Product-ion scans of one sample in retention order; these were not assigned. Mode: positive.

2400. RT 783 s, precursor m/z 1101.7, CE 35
665.3 (1000) 647.3 (314) 1083.7 (267) 485.3 (180) 1043.5 (168) 607.3 (74) 891.4 (67) 970.5 (66) 486.3 (60) 892.4 (54) 339.3 (43)

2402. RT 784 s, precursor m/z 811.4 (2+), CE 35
737.0 (1000) 736.3 (840) 680.1 (683) 1164.6 (236) 788.2 (230) 666.2 (191) 722.7 (183) 1165.6 (151) 681.0 (120) 1065.5 (102) 793.5 (102) 1221.6 (92) 801.9 (78) 1222.6 (69) 994.4 (68) 727.7 (58) 1066.5 (58) 789.1 (55) 1166.6 (49) 723.4 (40)

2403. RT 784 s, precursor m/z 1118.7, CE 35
875.5 (1000) 963.3 (660) 1037.3 (414)

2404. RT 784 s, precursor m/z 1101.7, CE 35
665.3 (1000) 647.2 (299) 1083.7 (278) 485.2 (167) 1043.4 (162) 607.3 (111) 486.2 (82) 891.4 (76) 339.3 (63) 970.4 (55) 892.4 (54) 834.3 (48) 598.3 (45) 504.3 (42)

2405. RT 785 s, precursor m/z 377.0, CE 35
309.1 (1000) 308.0 (360)

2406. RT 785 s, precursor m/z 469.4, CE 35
451.0 (1000) 386.5 (621) 336.3 (397) 339.8 (365) 469.1 (295) 427.7 (283) 248.3 (253) 461.3 (179) 336.9 (167) 441.6 (166) 156.1 (162) 411.3 (155) 288.1 (155) 445.3 (152) 427.0 (130) 352.8 (130) 433.4 (124) 379.0 (123) 432.0 (113) 452.2 (112) 455.0 (108) 440.8 (107) 253.1 (106) 235.1 (94) 356.9 (94) 311.4 (89) 347.3 (76) 371.3 (75) 185.1 (51)

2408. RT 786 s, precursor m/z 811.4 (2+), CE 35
736.6 (1000) 680.5 (305) 679.8 (251) 788.2 (156) 737.6 (150) 1164.6 (139) 722.6 (129) 1165.6 (105) 1221.6 (77) 665.9 (70) 1065.5 (68) 666.5 (64) 789.0 (60) 793.6 (56) 1222.6 (45) 1066.4 (42) 801.7 (41) 727.7 (41)

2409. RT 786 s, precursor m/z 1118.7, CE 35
1100.6 (1000) 1088.5 (488) 908.3 (344)

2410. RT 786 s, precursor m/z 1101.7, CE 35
665.3 (1000) 647.4 (274) 1083.7 (270) 1043.5 (152) 485.3 (143) 607.3 (71) 891.4 (67) 486.3 (66) 892.5 (56) 970.5 (56)

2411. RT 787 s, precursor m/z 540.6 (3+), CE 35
410.9 (1000) 336.1 (839) 522.5 (239) 337.2 (225) 505.2 (132) 320.2 (128) 407.6 (111) 302.8 (104) 349.0 (99) 233.3 (91) 409.1 (88) 426.5 (88) 230.8 (85) 447.3 (72) 330.1 (71) 310.0 (66) 387.1 (65) 498.8 (64) 494.4 (43)

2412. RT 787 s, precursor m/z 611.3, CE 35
449.2 (1000) 398.3 (931) 397.3 (443) 448.2 (435) 578.3 (290) 450.2 (232) 399.3 (205) 195.1 (133) 437.2 (117) 366.3 (115) 579.3 (114) 369.2 (100) 196.1 (69) 436.3 (68) 435.4 (57) 365.3 (51) 368.3 (50) 236.1 (47) 593.3 (46) 367.2 (43) 237.1 (42)

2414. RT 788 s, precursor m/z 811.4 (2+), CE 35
736.6 (1000) 680.1 (528) 737.5 (271) 788.6 (197) 1164.5 (163) 722.7 (148) 1165.6 (123) 666.5 (103) 681.0 (100) 793.7 (74) 1221.5 (69) 787.8 (65) 801.8 (62) 727.8 (54) 665.8 (52) 1065.4 (41)

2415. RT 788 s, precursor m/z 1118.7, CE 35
1091.6 (1000) 1060.4 (431)

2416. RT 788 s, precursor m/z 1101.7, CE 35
665.2 (1000) 1083.6 (256) 647.5 (235) 1043.5 (198) 485.2 (172) 486.3 (73) 891.4 (64) 607.2 (57) 504.3 (54) 646.8 (50) 970.5 (50) 892.5 (48) 339.2 (47)

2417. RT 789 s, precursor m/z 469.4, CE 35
379.3 (1000) 450.8 (642) 460.5 (503) 428.0 (406) 349.4 (371) 425.4 (327) 340.0 (274) 440.9 (272) 394.2 (224) 467.7 (198) 437.3 (168) 235.5 (158) 260.0 (157) 351.1 (153) 247.2 (135) 426.6 (134) 423.6 (132) 353.5 (131) 284.0 (129) 413.3 (127) 350.4 (106) 422.8 (101) 341.3 (91) 249.3 (75) 405.9 (75)

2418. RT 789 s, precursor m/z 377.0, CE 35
309.0 (1000) 308.0 (310)

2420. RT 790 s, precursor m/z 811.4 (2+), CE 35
736.6 (1000) 680.1 (521) 737.5 (211) 788.2 (180) 1165.6 (158) 1164.5 (141) 722.7 (128) 666.0 (113) 680.9 (82) 793.2 (65) 1221.6 (64) 1065.5 (59) 1066.5 (56) 1222.6 (51) 728.1 (50) 789.0 (48) 801.7 (46) 794.0 (44) 994.4 (40)

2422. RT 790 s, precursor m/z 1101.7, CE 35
665.3 (1000) 647.4 (310) 1083.6 (270) 485.3 (217) 1043.4 (180) 607.3 (82) 891.4 (73) 892.4 (70) 970.5 (55) 339.3 (51) 486.4 (45) 632.3 (45) 988.5 (41) 504.3 (40)

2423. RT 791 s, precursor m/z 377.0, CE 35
309.0 (1000) 308.0 (292)

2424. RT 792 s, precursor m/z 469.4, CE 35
427.9 (1000) 452.1 (711) 449.8 (447) 412.1 (439) 249.2 (426) 291.0 (354) 429.6 (345) 425.5 (340) 364.0 (262) 437.2 (236) 451.1 (218) 177.3 (216) 226.2 (197) 213.3 (197) 162.2 (191) 340.2 (176) 406.3 (166) 223.1 (162) 265.1 (161) 419.9 (157) 382.1 (152) 395.5 (141) 397.9 (138) 293.1 (133) 380.4 (132) 235.2 (129) 281.9 (124) 301.9 (122) 364.9 (117) 394.0 (104) 307.2 (99) 275.3 (79) 396.8 (79) 284.3 (79) 427.1 (65) 346.0 (60)

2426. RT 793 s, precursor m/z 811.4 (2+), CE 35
736.7 (1000) 680.6 (378) 737.4 (288) 679.9 (264) 788.2 (199) 1165.5 (156) 666.1 (132) 1164.5 (127) 722.7 (125) 1222.6 (89) 793.2 (70) 1221.5 (68) 723.5 (64) 794.2 (57) 788.9 (56) 1166.5 (53) 1065.4 (50) 1066.5 (47) 728.1 (47)

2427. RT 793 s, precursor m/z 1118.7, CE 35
777.0 (1000)

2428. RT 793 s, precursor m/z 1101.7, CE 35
665.3 (1000) 1083.5 (305) 647.3 (299) 1043.4 (204) 485.3 (127) 607.4 (111) 486.3 (105) 970.5 (86) 339.3 (83) 891.4 (76) 988.4 (43) 598.4 (43) 504.3 (42) 892.2 (41) 745.2 (41)

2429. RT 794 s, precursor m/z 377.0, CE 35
309.0 (1000) 308.0 (303)

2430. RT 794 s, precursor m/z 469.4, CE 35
423.0 (1000) 445.7 (662) 412.2 (594) 428.0 (530) 177.1 (515) 452.0 (492) 364.2 (418) 283.2 (404) 371.0 (396) 389.2 (376) 451.0 (361) 433.2 (351) 243.4 (279) 394.1 (257) 298.6 (245) 425.2 (244) 356.8 (213) 454.2 (193) 196.4 (193) 336.9 (186) 332.9 (179) 221.6 (165) 403.8 (157) 382.8 (150) 249.0 (137) 380.8 (93) 237.0 (88) 215.9 (73)

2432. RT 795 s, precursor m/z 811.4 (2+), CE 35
737.0 (1000) 736.4 (631) 680.1 (609) 1165.5 (210) 788.6 (195) 722.7 (189) 1164.5 (187) 666.1 (172) 680.9 (140) 793.6 (117) 787.9 (95) 1066.5 (86) 1065.5 (79) 1222.5 (69) 1221.7 (59) 801.7 (55) 1166.6 (53)

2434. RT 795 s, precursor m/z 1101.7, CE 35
665.3 (1000) 1083.5 (297) 647.4 (280) 1043.4 (161) 485.3 (156) 607.3 (94) 486.3 (83) 891.3 (65) 892.4 (62) 339.2 (60) 970.5 (59) 598.4 (48) 504.2 (48)

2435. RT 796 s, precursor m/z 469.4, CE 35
423.1 (1000) 427.8 (660) 452.2 (522) 220.2 (451) 395.2 (433) 377.0 (432) 437.9 (406) 213.2 (351) 413.0 (251) 341.3 (232) 340.1 (164) 249.0 (163) 371.0 (161) 299.6 (130) 307.0 (116) 445.3 (97) 209.2 (92) 225.2 (84) 354.1 (66) 325.4 (66) 432.3 (62) 386.0 (57) 310.0 (56) 170.3 (47) 453.2 (47)

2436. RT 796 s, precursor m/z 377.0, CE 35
309.0 (1000) 308.0 (312)

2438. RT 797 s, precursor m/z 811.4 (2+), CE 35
736.7 (1000) 680.5 (396) 737.5 (273) 1165.6 (197) 788.3 (174) 666.2 (174) 722.8 (144) 679.8 (141) 1164.6 (114) 1222.6 (70) 1066.5 (61) 1166.6 (56) 1065.5 (55) 793.3 (54) 794.1 (51)

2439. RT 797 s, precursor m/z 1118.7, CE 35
602.6 (1000)

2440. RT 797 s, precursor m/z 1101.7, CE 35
665.3 (1000) 1083.6 (319) 647.3 (268) 1043.4 (241) 485.3 (183) 607.2 (111) 891.5 (83) 486.2 (78) 970.5 (58) 339.2 (55) 504.3 (52) 988.4 (50) 598.2 (50) 892.4 (46) 1073.5 (42)

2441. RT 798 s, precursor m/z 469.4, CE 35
412.2 (1000) 428.0 (563) 413.3 (453) 261.2 (391) 452.1 (371) 326.5 (336) 451.3 (326) 381.4 (316) 284.3 (314) 371.0 (292) 377.1 (279) 388.8 (232) 336.2 (210) 379.1 (201) 341.2 (189) 460.2 (174) 383.8 (168) 349.3 (164) 424.3 (118) 453.8 (113) 331.9 (109) 354.2 (100) 460.9 (95) 405.2 (84) 441.8 (80) 407.1 (61) 454.9 (61) 425.0 (46) 422.8 (41)

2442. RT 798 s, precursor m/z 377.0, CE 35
309.0 (1000) 308.0 (352)

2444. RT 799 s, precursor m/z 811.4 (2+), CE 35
736.6 (1000) 680.1 (496) 788.1 (193) 737.4 (170) 1164.5 (161) 722.6 (140) 1165.5 (102) 793.1 (82) 1221.5 (77) 1065.5 (68) 681.1 (62) 666.5 (60) 665.9 (60) 801.7 (51) 794.1 (50) 1222.6 (42)

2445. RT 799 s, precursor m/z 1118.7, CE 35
722.4 (1000) 971.7 (714) 1065.9 (361)

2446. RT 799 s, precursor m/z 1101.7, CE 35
665.2 (1000) 1083.6 (312) 647.4 (263) 485.3 (205) 1043.4 (174) 607.3 (88) 486.3 (76) 892.3 (61) 970.5 (59) 339.2 (45) 988.5 (43) 891.4 (41)

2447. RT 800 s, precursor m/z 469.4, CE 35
459.6 (1000) 451.3 (763) 337.1 (669) 235.2 (534) 384.2 (506) 307.3 (494) 278.6 (471) 352.1 (468) 267.3 (460) 423.0 (449) 391.0 (447) 438.9 (407) 308.4 (347) 172.2 (323) 357.0 (312) 452.2 (309) 353.8 (300) 237.0 (285) 347.1 (272) 406.6 (265) 410.8 (256) 425.0 (236) 310.2 (193) 240.1 (177) 371.3 (138) 353.0 (138) 279.2 (138) 388.9 (130) 454.9 (114) 392.7 (113)

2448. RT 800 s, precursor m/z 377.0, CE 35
309.0 (1000) 308.0 (283)

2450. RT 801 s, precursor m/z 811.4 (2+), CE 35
736.7 (1000) 680.2 (580) 737.5 (333) 788.4 (196) 1165.6 (193) 793.6 (123) 680.9 (109) 666.1 (109) 723.0 (97) 1066.5 (91) 1164.5 (83) 1222.5 (70) 789.1 (68) 727.8 (68) 1065.5 (56) 728.8 (45) 722.4 (44) 1221.6 (43) 1166.7 (42) 681.5 (41)
